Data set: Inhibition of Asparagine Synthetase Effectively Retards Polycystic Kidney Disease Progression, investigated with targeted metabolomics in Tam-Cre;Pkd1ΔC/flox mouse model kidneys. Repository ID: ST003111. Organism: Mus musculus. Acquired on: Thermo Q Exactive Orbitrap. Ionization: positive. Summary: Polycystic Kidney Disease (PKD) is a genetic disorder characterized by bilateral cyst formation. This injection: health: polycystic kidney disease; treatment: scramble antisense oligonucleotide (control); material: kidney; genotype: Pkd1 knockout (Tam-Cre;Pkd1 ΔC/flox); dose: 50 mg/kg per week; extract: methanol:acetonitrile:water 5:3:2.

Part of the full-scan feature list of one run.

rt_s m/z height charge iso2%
167 459.308 7.3e4 - -
167 421.352 1.5e5 1 -
167 239.149 7.2e4 - -
167 464.395 6.9e4 - -
167 422.384 3.3e5 1 -
167 446.348 1.2e5 - -
167 195.123 1.2e5 - -
167 445.341 1.1e5 - -
167 171.138 1.0e5 - -
167 415.282 8.5e4 - -
168 425.287 1.7e6 1 3
168 420.332 1.2e6 1 -
168 448.363 2.4e5 1 -
168 441.261 1.1e5 - -
168 403.305 9.2e4 - -
168 377.326 6.1e5 1 -
168 333.300 2.5e5 1 -
168 378.358 1.8e5 1 -
168 371.256 6.9e4 - -
168 355.282 1.2e6 1 -
168 350.326 1.2e6 1 -
168 98.512 9.1e5 - -
168 154.990 4.3e5 - -
168 342.278 1.0e5 - -
168 411.740 9.8e4 - -
168 609.437 8.4e4 - -
168 818.598 7.8e4 - -
168 326.305 7.7e4 - -
168 70.065 2.5e5 - -
168 72.081 2.0e5 - -
168 311.256 1.2e5 - -
168 376.342 1.1e5 - -
168 396.359 7.3e4 - -
169 111.522 8.9e4 - -
169 311.126 7.0e4 - -
169 792.591 7.1e4 - -
170 554.176 2.2e5 1 31
170 120.056 1.0e5 - -
170 559.131 7.5e4 - -
170 371.101 7.4e4 - -
170 450.379 3.5e5 1 -
170 401.283 1.6e5 - -
170 543.398 8.8e4 - -
170 565.411 7.8e4 - -
171 87.092 1.4e6 - -
171 110.071 1.3e6 - -
171 103.087 1.5e5 - -
171 100.059 1.3e5 - -
171 142.097 1.3e5 - -
171 586.353 6.9e4 - -
171 521.385 8.5e4 2 -
171 524.361 7.5e4 - -
171 588.830 7.2e4 - -
172 111.522 7.4e4 - -
172 269.226 9.5e5 1 -
172 286.229 7.9e5 1 -
172 255.211 1.5e5 - -
172 319.227 9.0e4 - -
172 303.232 6.6e4 - -
172 499.371 9.0e4 2 -
172 502.349 7.2e4 2 -
173 770.560 1.7e5 - -
173 477.358 1.3e5 2 -
173 753.563 1.3e5 - -
173 739.511 7.8e4 - -
173 479.836 7.0e4 2 -
174 455.345 7.2e4 2 -
174 111.020 7.4e5 - -
174 457.823 9.7e4 2 -
174 768.554 1.4e6 1 -
174 738.507 1.7e5 - -
174 549.149 1.4e5 1 -
174 368.262 1.1e5 - -
175 110.071 1.5e6 - -
175 87.092 1.5e6 - -
175 128.118 1.3e6 - -
175 97.076 1.2e6 - -
175 126.103 9.8e5 - -
175 101.071 9.8e5 - -
175 111.092 9.0e5 - -
175 122.071 6.6e5 - -
175 112.087 6.5e5 - -
175 136.087 4.1e5 - -
175 138.103 3.4e5 - -
175 129.066 3.2e5 - -
175 96.068 2.9e5 - -
175 100.063 2.6e5 - -
175 138.066 1.6e5 - -
175 175.098 1.6e5 - -
175 121.064 1.5e5 - -
175 115.087 1.3e5 - -
175 137.082 1.2e5 - -
175 117.066 1.2e5 - -
175 108.056 1.1e5 - -
175 134.071 9.1e4 - -
175 188.093 7.7e4 - -
175 118.050 7.2e4 - -
175 130.134 6.9e4 - -
175 628.500 1.2e5 1 -
175 232.182 7.6e4 - -
176 151.098 4.0e5 - -
176 584.473 2.5e5 1 -
176 181.145 1.0e5 - -
176 589.429 8.5e4 - -
176 804.604 8.3e4 1 -
176 156.077 7.1e4 - -
176 256.263 2.7e5 1 -
176 545.403 1.6e5 1 -
176 454.293 1.2e5 - -
176 462.298 9.5e4 1 -
176 312.362 6.6e4 - -
176 540.447 4.8e5 1 7
177 496.421 8.5e5 1 5
177 501.376 3.0e5 1 -
177 716.552 1.9e5 1 -
178 457.350 7.6e5 1 -
178 452.395 9.5e5 1 -
178 672.526 2.7e5 1 -
178 282.279 1.5e5 1 -
178 436.400 1.2e5 - -
178 408.368 9.1e5 1 3
179 413.324 6.2e5 1 -
179 391.342 1.9e5 1 -
179 97.076 1.3e6 - -
179 128.118 1.2e6 1 -
179 163.098 1.0e6 - -
179 123.079 9.5e5 - -
179 111.092 8.8e5 - -
179 99.092 4.2e5 - -
179 175.098 2.0e5 - -
179 160.074 1.9e5 - -
179 148.087 1.8e5 - -
179 108.068 1.7e5 - -
179 101.108 1.7e5 - -
179 125.107 1.7e5 - -
179 347.316 1.2e5 1 -
179 220.119 6.9e4 - -
180 369.297 6.4e5 1 -
180 364.342 5.4e5 1 -
180 628.500 4.1e5 1 -
180 392.373 1.2e5 - -
180 633.455 8.6e4 - -
180 330.246 1.3e6 1 4
180 672.780 9.1e4 3 -
180 325.271 8.8e4 - -
180 687.790 6.5e4 - -
180 104.107 6.5e4 - -
180 97.076 8.8e5 - -
180 584.473 5.0e5 1 -
180 110.522 1.7e5 - -
180 589.429 1.6e5 1 -
180 671.129 9.3e4 3 -
180 658.105 7.5e4 - -
181 752.559 2.9e5 - -
181 656.453 1.1e5 3 -
181 540.447 5.9e5 1 -
181 641.777 1.8e5 3 -
181 545.403 1.8e5 1 -
181 643.429 1.1e5 3 -
182 110.522 1.7e5 - -
182 628.754 9.8e4 3 -
182 496.421 5.5e5 1 -
182 501.376 2.8e5 - -
182 627.102 1.6e5 3 -
183 612.427 1.9e5 3 -
183 457.350 5.1e5 1 -
183 226.180 1.5e5 - -
183 614.078 1.5e5 3 -
183 665.125 8.8e4 3 -
183 354.337 8.2e4 - -
183 144.982 6.6e5 - -
183 452.395 6.5e5 - -
183 356.262 4.2e5 1 -
183 597.751 3.0e5 3 -
183 599.403 2.0e5 3 -
183 567.176 1.4e5 - -
183 456.405 1.1e5 - -
183 228.196 1.1e5 - -
183 650.450 1.1e5 3 -
183 480.309 7.8e4 - -
184 408.368 4.5e5 - -
184 413.324 4.2e5 1 -
184 169.145 1.7e5 - -
184 652.101 8.1e4 3 -
184 584.728 2.2e5 3 -
184 208.156 7.7e4 - -
184 566.176 3.0e5 - -
184 583.076 2.2e5 3 -
184 568.400 1.8e5 3 -
184 549.150 1.3e5 1 -
184 635.774 1.2e5 3 -
184 637.426 1.1e5 3 -
184 429.373 1.0e5 - -
184 568.173 7.2e4 - -
185 97.076 1.0e6 - -
185 101.035 6.5e5 - -
185 98.071 3.7e5 - -
185 364.342 3.3e5 - -
185 100.063 2.7e5 - -
185 131.082 2.4e5 - -
185 138.066 1.7e5 - -
185 622.750 1.5e5 - -
185 200.093 1.2e5 - -
185 165.077 8.4e4 - -
185 865.597 6.8e4 2 -
185 571.704 6.5e4 - -
185 95.061 7.1e5 - -
185 96.068 4.1e5 - -
185 100.040 2.4e5 - -
185 96.056 2.4e5 - -
185 174.090 1.8e5 - -
185 190.109 1.5e5 - -
185 72.044 1.5e5 - -
185 621.098 1.3e5 3 -
185 149.095 1.2e5 - -
185 170.092 1.1e5 - -
185 843.584 9.4e4 2 -
185 369.297 5.5e5 1 -
185 570.052 2.4e5 3 -
185 347.316 1.6e5 1 -
185 846.062 7.5e4 - -
186 804.552 8.1e5 1 -
186 606.423 1.8e5 3 -
186 555.711 1.6e5 3 -
186 608.075 1.2e5 3 -
186 623.085 1.0e5 - -
186 828.552 4.9e5 1 -
186 553.725 2.1e5 3 -
186 725.557 1.5e5 1 -
186 838.573 1.4e5 1 -
186 821.570 1.3e5 2 -
186 802.035 9.1e4 2 -
186 824.049 8.9e4 2 -
186 778.536 7.5e4 1 -
186 555.377 1.9e5 - -
186 554.394 1.0e5 - -
186 590.322 8.5e4 1 -
187 539.050 2.0e5 3 -
187 540.701 2.0e5 3 -
187 591.748 1.6e5 3 -
187 593.400 1.5e5 3 -
187 799.558 1.4e5 2 -
187 244.191 7.2e4 - -
187 228.196 1.3e5 - -
187 856.590 7.1e4 2 -
187 577.072 2.1e5 3 -
187 777.544 2.0e5 2 -
187 526.026 1.9e5 3 -
187 524.374 1.9e5 3 -
187 578.724 1.8e5 3 -
187 780.022 1.2e5 2 -
187 580.376 8.6e4 3 -
188 562.397 1.8e5 3 -
188 528.013 7.1e4 - -
188 110.522 1.5e5 - -
188 755.531 2.9e5 2 -
188 568.340 2.3e5 1 -
188 564.049 2.0e5 3 -
188 511.350 9.8e4 3 -
188 834.578 8.2e4 2 -
188 420.293 7.0e4 - -
188 455.334 6.6e4 - -
188 522.437 2.5e5 1 -
188 758.009 1.3e5 2 -
188 815.043 6.7e4 1 -
189 733.518 3.0e5 2 -
189 549.373 1.8e5 3 -
189 547.722 1.7e5 3 -
189 812.566 1.1e5 2 -
189 551.025 6.8e4 3 -
189 735.996 1.7e5 2 -
189 815.544 6.8e4 2 -
190 711.505 2.9e5 2 -
190 533.046 1.5e5 3 -
190 534.698 1.3e5 3 -
190 790.553 1.1e5 2 -
190 793.030 6.8e4 2 -
190 713.983 1.8e5 2 -
191 771.017 1.1e5 2 -
191 520.022 7.7e4 3 -
191 691.970 1.9e5 2 -
191 769.041 1.8e5 1 -
191 689.492 3.4e5 2 -
191 110.522 1.5e5 - -
191 749.004 1.3e5 2 -
191 471.366 7.8e4 1 -
192 667.479 3.8e5 2 -
192 746.527 1.9e5 2 -
192 669.957 1.9e5 2 -
193 724.513 1.6e5 2 -
193 726.991 1.5e5 2 -
193 104.107 8.8e4 - -
193 645.466 3.5e5 2 -
193 647.944 1.9e5 2 -
194 87.092 1.3e6 - -
194 126.103 8.7e5 - -
194 704.978 1.5e5 2 -
194 123.079 1.6e6 - -
194 96.068 3.7e5 - -
194 702.500 2.5e5 2 -
194 100.063 2.2e5 - -
194 135.079 1.8e5 - -
194 121.064 1.7e5 - -
194 100.059 1.6e5 - -
194 625.930 2.2e5 2 -
194 623.453 3.2e5 2 -
194 110.522 1.0e5 - -
195 682.965 1.3e5 2 -
195 610.184 9.3e5 1 30
195 680.487 2.7e5 2 -
195 684.203 1.4e5 - -
195 601.440 3.9e5 2 -
195 603.917 2.1e5 2 -
195 724.528 6.9e5 1 13
195 658.474 2.2e5 2 -
195 628.195 1.8e5 1 32
195 660.951 1.4e5 2 -
196 87.092 1.5e6 - -
196 128.118 1.3e6 - -
196 98.071 4.2e5 - -
196 579.426 3.0e5 2 -
196 110.522 1.0e5 - -
196 149.095 9.9e4 - -
196 685.204 7.1e4 - -
196 581.904 1.6e5 2 -
197 178.134 8.9e4 - -
197 80.049 2.7e5 - -
197 636.461 1.5e5 2 -
197 638.938 9.2e4 2 -
197 126.103 9.3e5 - -
197 557.413 2.6e5 2 -
197 129.122 8.1e4 - -
198 344.262 1.1e6 1 4
198 123.079 8.9e5 - -
198 81.046 6.9e4 - -
198 559.891 1.8e5 2 -
198 405.357 7.3e4 - -
198 614.448 1.4e5 2 -
198 616.925 7.6e4 2 -
198 537.878 1.8e5 2 -
198 422.384 1.3e5 - -
199 535.400 2.8e5 2 -
199 427.339 2.2e5 1 -
199 110.522 1.1e5 - -
199 592.434 1.0e5 2 -
200 104.107 7.4e4 - -
200 110.522 1.2e5 - -
200 141.085 1.0e5 - -
200 513.387 2.7e5 2 -
200 515.865 1.7e5 2 -
201 179.093 5.1e5 - -
201 175.098 1.5e5 - -
201 110.522 9.9e4 - -
201 570.421 8.7e4 2 -
201 202.109 2.6e5 - -
201 491.374 1.5e5 2 -
201 493.852 1.3e5 2 -
201 76.039 1.8e5 - -
202 144.982 6.4e5 1 -
202 110.020 1.4e6 - -
202 471.839 1.2e5 2 -
202 793.529 1.0e5 - -
202 469.361 7.6e4 2 -
203 110.522 9.9e4 - -
203 126.103 8.1e5 - -
204 97.076 1.2e6 - -
204 96.068 3.8e5 - -
204 100.063 2.2e5 - -
204 100.040 1.7e5 - -
204 543.117 9.1e4 - -
204 476.275 6.5e4 - -
204 538.162 1.5e6 - -
204 454.293 2.9e5 - -
204 557.095 1.8e5 - -
204 540.159 1.5e5 1 -
204 559.092 7.1e4 - -
204 126.103 8.2e5 - -
204 104.107 1.6e5 - -
204 175.098 1.0e5 - -
204 596.408 9.1e4 2 -
205 123.079 1.2e6 - -
205 101.071 8.2e5 - -
205 95.061 5.4e5 - -
205 114.074 2.3e5 - -
205 135.079 1.6e5 - -
205 100.059 1.2e5 - -
205 110.522 8.2e4 - -
205 68.049 1.1e5 - -
205 558.095 7.8e4 - -
205 144.982 6.4e5 - -
206 539.162 5.2e5 - -
206 541.121 3.1e5 1 -
206 175.098 1.3e5 - -
206 564.197 1.1e5 - -
206 110.522 8.4e4 - -
206 126.103 7.4e5 - -
206 519.139 1.4e5 - -
206 96.068 3.9e5 - -
206 68.049 9.5e4 - -
206 574.395 8.6e4 2 -
